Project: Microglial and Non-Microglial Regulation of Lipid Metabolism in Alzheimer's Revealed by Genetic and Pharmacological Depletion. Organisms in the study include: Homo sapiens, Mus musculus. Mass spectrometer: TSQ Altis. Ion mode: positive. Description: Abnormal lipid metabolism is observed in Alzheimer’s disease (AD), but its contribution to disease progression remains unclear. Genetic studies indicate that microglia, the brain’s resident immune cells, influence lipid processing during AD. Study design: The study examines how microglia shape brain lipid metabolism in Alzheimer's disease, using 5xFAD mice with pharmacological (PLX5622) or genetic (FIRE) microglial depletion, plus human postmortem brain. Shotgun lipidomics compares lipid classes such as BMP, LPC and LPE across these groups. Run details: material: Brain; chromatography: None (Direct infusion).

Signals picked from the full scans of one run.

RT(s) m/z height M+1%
347 745.0 1.6e5 -
347 659.8 2.6e5 -
347 623.3 2.6e5 -
347 870.3 2.6e5 -
347 970.2 2.5e5 71
347 957.8 2.4e5 -
347 728.2 2.3e5 -
347 955.1 2.0e5 -
347 939.0 1.7e5 -
348 614.5 3.0e5 -
348 731.8 2.8e5 -
348 611.6 2.6e5 -
348 634.7 2.5e5 -
349 998.5 3.6e5 -
349 629.5 2.7e5 -
349 895.1 2.3e5 -
349 622.0 2.2e5 -
349 901.3 2.2e5 -
349 616.1 2.2e5 -
349 988.0 2.1e5 95
349 642.1 2.0e5 -
350 846.0 2.3e5 -
350 977.4 2.0e5 -
350 864.0 1.8e5 -
351 748.5 3.4e5 -
351 952.3 2.9e5 71
351 939.5 2.8e5 -
351 872.1 2.8e5 -
351 666.4 2.7e5 -
351 622.6 2.6e5 -
351 978.8 2.2e5 92
351 975.9 2.2e5 -
351 634.4 2.1e5 -
351 715.7 1.8e5 -
351 964.0 1.5e5 -
352 936.1 3.0e5 -
352 874.0 3.0e5 64
352 691.1 2.6e5 -
352 707.1 2.5e5 -
352 657.8 2.5e5 -
352 926.0 1.6e5 -
352 989.6 2.7e5 -
352 665.0 2.5e5 -
352 872.8 2.5e5 -
352 896.2 2.2e5 -
352 969.0 2.2e5 -
352 882.0 2.1e5 -
352 656.9 1.8e5 -
353 900.4 2.7e5 -
353 916.1 2.6e5 -
353 997.2 2.2e5 -
353 869.9 2.0e5 -
354 747.4 3.8e5 -
354 624.6 2.8e5 -
354 904.3 2.5e5 -
354 613.2 2.5e5 -
354 984.2 2.4e5 -
354 983.4 2.3e5 -
354 654.1 1.9e5 -
355 605.3 3.8e5 -
355 609.3 3.5e5 -
355 747.8 3.3e5 -
355 857.3 3.1e5 -
355 865.4 3.0e5 -
355 689.7 2.7e5 -
355 630.2 2.5e5 -
355 842.9 2.4e5 -
355 716.3 2.4e5 -
355 936.9 2.1e5 -
355 685.1 2.1e5 -
356 613.7 3.7e5 -
356 604.9 3.3e5 -
356 613.0 3.2e5 -
356 661.4 2.8e5 -
356 619.7 2.5e5 -
356 604.0 2.4e5 -
356 667.4 2.4e5 -
356 889.8 2.2e5 -
356 959.5 2.1e5 -
356 980.3 2.1e5 -
356 997.9 1.9e5 -
356 994.3 1.8e5 -
356 910.3 3.3e5 -
356 708.2 2.8e5 -
356 896.8 2.7e5 -
356 690.5 2.5e5 -
356 919.0 2.4e5 -
356 632.9 2.0e5 -
357 703.2 3.2e5 -
357 618.2 2.7e5 -
357 971.5 2.6e5 -
357 876.1 2.5e5 -
357 877.0 2.5e5 -
357 937.8 2.4e5 -
357 917.3 2.1e5 -
358 617.6 3.8e5 -
358 662.7 3.1e5 -
358 670.8 2.9e5 -
358 730.1 2.8e5 -
358 665.9 2.7e5 -
358 719.9 2.4e5 -
358 956.1 2.1e5 -
358 907.9 2.0e5 -
359 894.5 3.4e5 -
359 866.3 3.0e5 -
359 688.8 2.6e5 -
359 991.2 2.3e5 -
359 996.1 2.1e5 -
360 633.3 3.6e5 -
360 662.3 2.9e5 -
360 658.8 2.7e5 -
360 687.9 2.6e5 -
360 749.1 2.5e5 -
360 676.9 2.0e5 -
360 906.4 3.2e5 -
360 872.5 3.1e5 -
360 929.0 3.0e5 -
360 660.3 2.7e5 -
360 644.9 2.6e5 -
360 622.9 2.6e5 -
360 634.9 2.4e5 -
360 830.1 2.3e5 -
360 883.8 2.3e5 -
360 981.4 2.0e5 -
361 668.2 3.3e5 -
361 907.0 3.2e5 -
361 603.2 3.2e5 -
361 976.2 2.3e5 -
361 671.7 2.3e5 -
361 726.9 2.2e5 -
361 713.7 2.1e5 -
362 638.9 2.6e5 -
362 865.0 2.5e5 -
362 958.2 2.1e5 -
363 955.5 2.6e5 -
363 889.0 2.4e5 -
363 913.1 2.3e5 84
363 628.0 2.1e5 -
364 727.5 2.7e5 -
364 720.9 2.5e5 -
364 973.4 2.3e5 -
364 673.0 2.2e5 -
364 972.4 2.2e5 -
364 954.0 1.9e5 -
364 887.5 3.7e5 -
364 778.9 3.7e5 -
364 653.8 2.5e5 -
364 993.9 1.8e5 -
364 917.1 1.7e5 -
365 663.5 3.6e5 -
365 898.5 3.3e5 -
365 627.5 2.5e5 -
365 618.2 2.3e5 -
365 655.7 2.3e5 -
365 957.9 2.3e5 -
365 862.0 2.1e5 -
366 616.5 3.5e5 -
366 616.9 3.4e5 -
366 911.6 3.3e5 -
366 958.7 2.9e5 -
366 988.2 2.8e5 -
366 615.9 2.8e5 -
366 648.5 2.8e5 -
366 657.3 2.6e5 -
366 903.1 2.3e5 -
366 605.5 2.2e5 -
366 909.8 1.5e5 -
367 698.0 3.1e5 -
367 656.1 2.2e5 -
368 668.6 3.3e5 -
368 611.7 2.5e5 -
368 996.9 1.2e5 -
368 900.0 3.0e5 -
368 634.9 2.3e5 -
368 678.2 2.3e5 -
368 979.7 2.1e5 -
368 989.2 2.0e5 -
369 868.7 3.5e5 -
369 622.3 2.7e5 -
369 911.8 2.4e5 -
369 664.3 2.4e5 -
369 957.0 2.2e5 -
369 997.9 2.0e5 -
370 837.6 3.5e5 -
370 924.9 2.4e5 -
370 991.9 2.0e5 -
370 985.1 2.0e5 -
371 650.0 3.2e5 -
371 899.2 2.7e5 -
371 939.4 2.4e5 -
371 877.8 2.1e5 -
372 672.4 3.1e5 -
372 626.7 2.2e5 -
372 979.3 2.2e5 -
372 970.5 2.2e5 -
372 714.9 2.1e5 -
372 942.2 2.1e5 -
372 638.4 3.2e5 -
372 959.6 2.8e5 -
372 612.1 2.3e5 -
